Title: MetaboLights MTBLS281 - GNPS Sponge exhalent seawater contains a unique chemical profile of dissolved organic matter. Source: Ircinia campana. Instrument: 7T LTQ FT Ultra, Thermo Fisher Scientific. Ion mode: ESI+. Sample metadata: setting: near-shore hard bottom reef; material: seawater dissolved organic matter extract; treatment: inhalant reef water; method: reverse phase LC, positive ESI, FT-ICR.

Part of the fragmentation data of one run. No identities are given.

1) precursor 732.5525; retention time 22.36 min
High (above 50% of base peak): [714.247]
Mid (15-50%): [714.937 / 604.865 / 616.847]
Low (below 15%): [696.586 / 385.843 / 688.116 / 723.922 / 661.285 / 526.389 / 624.032 / 590.956 / 544.375 / 421.415 / 410.300]

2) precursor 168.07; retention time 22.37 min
High (above 50% of base peak): [125.925]
Mid (15-50%): [149.986 / 140.030 / 137.991 / 98.046 / 124.027]
Low (below 15%): [109.012 / 150.967 / 122.055 / 107.965 / 125.006 / 112.105 / 127.067]

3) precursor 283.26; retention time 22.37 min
High (above 50% of base peak): [265.126]
Mid (15-50%): [237.098]
Low (below 15%): [266.123 / 247.071 / 241.200 / 255.206 / 238.035 / 251.203 / 241.936 / 205.230 / 109.052 / 223.139 / 211.134 / 256.081 / 253.950 / 229.074 / 225.235 / 268.166 / 239.072]

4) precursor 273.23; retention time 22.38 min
High (above 50% of base peak): [255.078]
Mid (15-50%): [245.117 / 227.135 / 215.229 / 213.219 / 91.050 / 256.154 / 229.082]
Low (below 15%): [231.222 / 231.952 / 158.982 / 187.205 / 211.053 / 237.166 / 245.972 / 252.109 / 171.056 / 241.226 / 217.938 / 199.154 / 205.082 / 191.151 / 185.207 / 257.956 / 197.007 / 163.197 / 217.046 / 203.047]

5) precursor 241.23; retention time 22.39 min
High (above 50% of base peak): [223.116]
Mid (15-50%): [224.105 / 198.968 / 205.179]
Low (below 15%): [171.223 / 194.983 / 200.025 / 181.050 / 226.022 / 196.171 / 214.106 / 198.046 / 185.187 / 169.115 / 212.898 / 209.136 / 151.141 / 123.111 / 142.921 / 159.057 / 182.104 / 183.220 / 211.130]

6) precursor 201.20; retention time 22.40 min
High (above 50% of base peak): [87.953 / 102.007 / 88.927 / 183.028 / 102.937]
Mid (15-50%): [145.077 / 159.107 / 117.031 / 116.047 / 131.002 / 159.978]
Low (below 15%): [173.199 / 144.125 / 70.975 / 82.916 / 71.942 / 130.032 / 141.839 / 157.182 / 95.030 / 84.913 / 158.078 / 156.095 / 70.035 / 112.123 / 100.993 / 87.022 / 183.976]

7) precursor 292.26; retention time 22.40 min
High (above 50% of base peak): [219.153]
Mid (15-50%): [274.067]
Low (below 15%): [275.076 / 250.266 / 278.194 / 248.223 / 264.235 / 246.135 / 231.988 / 230.249 / 228.079 / 205.157 / 166.087]

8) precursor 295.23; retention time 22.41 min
High (above 50% of base peak): [277.080]
Mid (15-50%): [149.153]
Low (below 15%): [259.068 / 249.144 / 278.109 / 235.133 / 239.078 / 201.103 / 253.104 / 236.069 / 267.093 / 251.118 / 240.953 / 236.926 / 166.993 / 221.173 / 260.127]

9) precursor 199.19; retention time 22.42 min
High (above 50% of base peak): [180.989]
Mid (15-50%): [82.874 / 182.058 / 121.033 / 111.077 / 84.010 / 97.881 / 107.938 / 80.949 / 163.033 / 157.120]
Low (below 15%): [97.018 / 153.033 / 122.138 / 69.016 / 139.129 / 171.155 / 106.981 / 114.986 / 143.139 / 135.023 / 93.981 / 126.005 / 139.976 / 128.139 / 136.091 / 177.955 / 70.003]

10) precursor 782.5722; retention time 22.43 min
High (above 50% of base peak): [763.906 / 761.263 / 702.977]
Mid (15-50%): [753.402 / 702.306 / 764.850 / 521.295 / 625.128 / 359.150 / 721.099 / 389.072 / 608.259 / 536.282 / 665.231 / 565.394 / 724.286 / 728.841 / 473.216 / 526.036]
Low (below 15%): [643.417 / 382.363 / 692.944 / 738.467 / 722.463 / 737.214 / 328.123 / 474.464 / 350.167]

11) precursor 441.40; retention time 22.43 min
High (above 50% of base peak): [423.086]
Mid (15-50%): [424.137 / 405.233]
Low (below 15%): [397.301 / 395.160 / 307.248 / 431.714 / 395.963 / 406.276 / 380.324 / 383.393 / 368.220 / 377.397 / 379.121 / 231.204 / 353.212 / 363.075 / 381.382 / 309.984 / 382.091 / 298.918 / 281.056 / 226.977 / 409.316 / 269.126 / 275.021 / 295.301 / 341.246]

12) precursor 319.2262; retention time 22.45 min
High (above 50% of base peak): [301.094]
Low (below 15%): [273.156 / 283.163 / 259.073 / 254.934 / 275.183 / 257.108 / 302.247 / 209.183 / 231.243 / 241.019]

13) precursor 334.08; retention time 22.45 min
High (above 50% of base peak): [316.170 / 315.103]
Mid (15-50%): [288.169 / 317.152 / 289.128]
Low (below 15%): [287.154 / 259.112 / 274.242 / 290.248 / 272.114 / 305.212 / 298.269 / 276.271 / 275.087 / 299.267 / 218.119 / 291.119 / 270.168 / 231.068 / 233.080 / 245.147 / 302.273 / 273.289 / 261.057 / 292.210 / 234.179 / 301.031 / 207.177]

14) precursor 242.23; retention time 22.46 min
High (above 50% of base peak): [224.164]
Mid (15-50%): [214.111 / 225.021 / 196.006 / 182.124 / 200.051 / 172.154]
Low (below 15%): [198.083 / 225.882 / 184.153 / 184.954 / 154.960 / 194.021 / 182.920 / 215.254 / 158.031 / 177.947 / 228.120 / 168.046 / 198.904 / 206.253 / 115.959 / 212.165 / 124.142 / 154.107 / 240.096 / 165.169 / 91.985]

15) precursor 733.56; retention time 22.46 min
High (above 50% of base peak): [715.121 / 697.327]
Mid (15-50%): [715.682 / 593.286 / 690.361 / 652.461 / 559.038 / 702.502 / 689.594 / 629.234 / 698.403 / 686.935 / 627.292 / 604.952 / 701.337 / 588.297 / 415.310]
Low (below 15%): [392.241 / 550.813 / 597.278 / 452.077 / 619.117 / 403.698 / 679.451 / 401.450 / 647.503 / 646.124 / 724.408]

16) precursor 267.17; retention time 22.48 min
High (above 50% of base peak): [249.015 / 210.978]
Mid (15-50%): [154.857 / 98.944]
Low (below 15%): [230.938 / 221.035 / 250.093 / 239.014 / 225.048 / 171.220 / 222.034 / 223.178 / 206.018 / 224.100 / 179.060]

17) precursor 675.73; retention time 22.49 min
High (above 50% of base peak): [657.124 / 658.070 / 658.608]
Mid (15-50%): [639.152 / 631.951 / 665.445 / 576.937 / 615.356 / 262.235 / 278.200 / 500.734 / 597.662 / 614.067 / 655.514]
Low (below 15%): [366.390 / 631.198 / 530.266 / 547.082 / 594.235 / 643.480 / 647.104 / 558.249 / 510.760 / 576.034 / 604.368 / 640.442 / 427.228 / 612.088]

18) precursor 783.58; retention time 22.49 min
High (above 50% of base peak): [765.267]
Mid (15-50%): [753.580 / 734.868 / 766.275 / 573.269]
Low (below 15%): [627.214 / 612.246 / 597.281 / 752.832 / 386.884 / 655.279 / 423.866 / 609.565 / 455.032 / 679.311 / 253.012 / 618.820 / 728.032 / 751.131 / 368.962 / 414.965 / 560.541]

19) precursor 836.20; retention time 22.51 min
High (above 50% of base peak): [818.252]
Mid (15-50%): [347.382 / 637.200 / 682.359 / 733.453 / 800.008 / 717.188 / 471.300 / 306.236 / 817.260]
Low (below 15%): [696.127 / 705.539 / 451.827 / 487.962 / 596.446 / 718.276 / 786.123 / 751.113 / 802.783 / 727.624 / 787.955 / 327.944 / 583.333]

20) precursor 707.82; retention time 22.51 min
High (above 50% of base peak): [689.406 / 664.504 / 575.298]
Mid (15-50%): [690.354 / 415.166 / 671.300 / 442.797 / 465.260 / 456.908 / 364.367 / 478.971 / 601.391 / 650.331 / 624.952 / 605.204 / 646.288 / 489.255 / 661.368 / 597.648]
Low (below 15%): [608.821 / 604.129 / 485.367 / 353.284 / 468.325 / 543.082 / 358.002 / 581.365 / 562.277]

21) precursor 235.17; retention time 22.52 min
High (above 50% of base peak): [179.080 / 217.020]
Mid (15-50%): [189.142 / 193.146]
Low (below 15%): [207.187 / 191.082 / 217.994 / 220.039 / 176.160 / 164.966 / 193.915 / 205.195 / 163.070 / 190.155 / 199.244 / 145.174 / 178.137 / 147.054 / 95.012 / 192.005 / 177.100 / 153.186 / 203.236 / 134.898 / 150.144 / 126.984 / 161.085 / 218.968]

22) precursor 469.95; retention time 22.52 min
High (above 50% of base peak): [451.106 / 452.135]
Mid (15-50%): [425.186 / 433.474 / 423.022]
Low (below 15%): [453.064 / 353.134 / 441.116 / 410.284 / 342.227 / 432.933 / 411.398 / 424.229 / 407.279 / 346.386 / 437.194 / 373.243 / 371.431 / 331.283 / 375.325 / 354.401 / 427.509 / 409.029 / 314.092 / 185.001 / 193.131 / 147.031 / 461.201]

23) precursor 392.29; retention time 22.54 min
High (above 50% of base peak): [374.221]
Mid (15-50%): [375.060 / 346.228 / 149.061]
Low (below 15%): [280.065 / 347.153 / 348.137 / 334.119 / 356.111 / 149.958 / 332.891 / 349.220 / 309.061 / 329.325 / 364.058 / 337.037 / 357.140 / 383.289 / 259.206 / 314.069 / 272.891 / 279.014 / 238.222 / 217.149 / 306.124 / 372.916 / 138.078 / 359.978]

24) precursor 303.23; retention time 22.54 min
High (above 50% of base peak): [285.098]
Mid (15-50%): [257.123 / 286.237 / 243.083]
Low (below 15%): [259.193 / 267.266 / 261.189 / 246.190 / 187.036 / 258.089 / 197.051 / 241.060 / 149.157 / 229.111 / 268.145 / 260.079 / 247.023 / 176.004 / 244.122 / 219.136 / 225.042]

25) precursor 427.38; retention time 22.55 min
High (above 50% of base peak): [409.143]
Mid (15-50%): [268.978 / 410.048 / 383.293 / 391.117]
Low (below 15%): [367.285 / 399.357 / 381.258 / 395.090 / 339.020 / 287.049 / 344.819 / 397.078 / 311.113 / 353.369 / 306.121 / 347.075 / 300.251 / 315.117 / 392.144 / 324.239 / 251.149 / 266.219 / 329.113 / 342.323 / 404.682 / 368.174 / 129.080]

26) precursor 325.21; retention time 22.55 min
High (above 50% of base peak): [269.139 / 307.020]
Mid (15-50%): [268.176]
Low (below 15%): [279.186 / 289.024 / 297.010 / 308.065 / 221.159 / 239.002 / 265.093]

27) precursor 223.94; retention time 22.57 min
High (above 50% of base peak): [206.007 / 205.044 / 165.055 / 182.948]
Mid (15-50%): [177.188 / 195.097 / 178.117 / 207.166 / 163.116 / 208.070 / 196.120]
Low (below 15%): [164.069 / 179.227 / 181.178 / 121.033 / 167.060 / 181.989 / 180.068 / 84.094 / 92.888 / 168.080 / 107.005 / 126.137 / 187.054 / 147.988 / 149.053 / 152.134 / 215.157]

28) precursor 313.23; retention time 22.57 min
High (above 50% of base peak): [295.086]
Low (below 15%): [267.989 / 295.944 / 271.062 / 267.187 / 253.021 / 269.211 / 285.214 / 281.135 / 286.269 / 204.898 / 270.169 / 231.067 / 299.185 / 255.178 / 172.160 / 277.120 / 278.326 / 140.979]

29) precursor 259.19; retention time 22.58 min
High (above 50% of base peak): [241.109]
Mid (15-50%): [242.124]
Low (below 15%): [199.094 / 231.106 / 217.828 / 213.128 / 214.140 / 217.047 / 222.994 / 243.129 / 159.150 / 201.074 / 174.115 / 214.985 / 230.170 / 163.164 / 240.193 / 161.192 / 180.970 / 244.007 / 216.137 / 232.217 / 203.140 / 147.028 / 205.066]

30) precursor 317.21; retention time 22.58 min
High (above 50% of base peak): [299.084]
Mid (15-50%): [271.218]
Low (below 15%): [300.116 / 257.198 / 196.146 / 281.173 / 285.130 / 220.272 / 274.187 / 189.059 / 289.234 / 205.078 / 258.117 / 253.245 / 243.044 / 218.011 / 237.040 / 275.265 / 263.155 / 272.180 / 302.038 / 273.256]
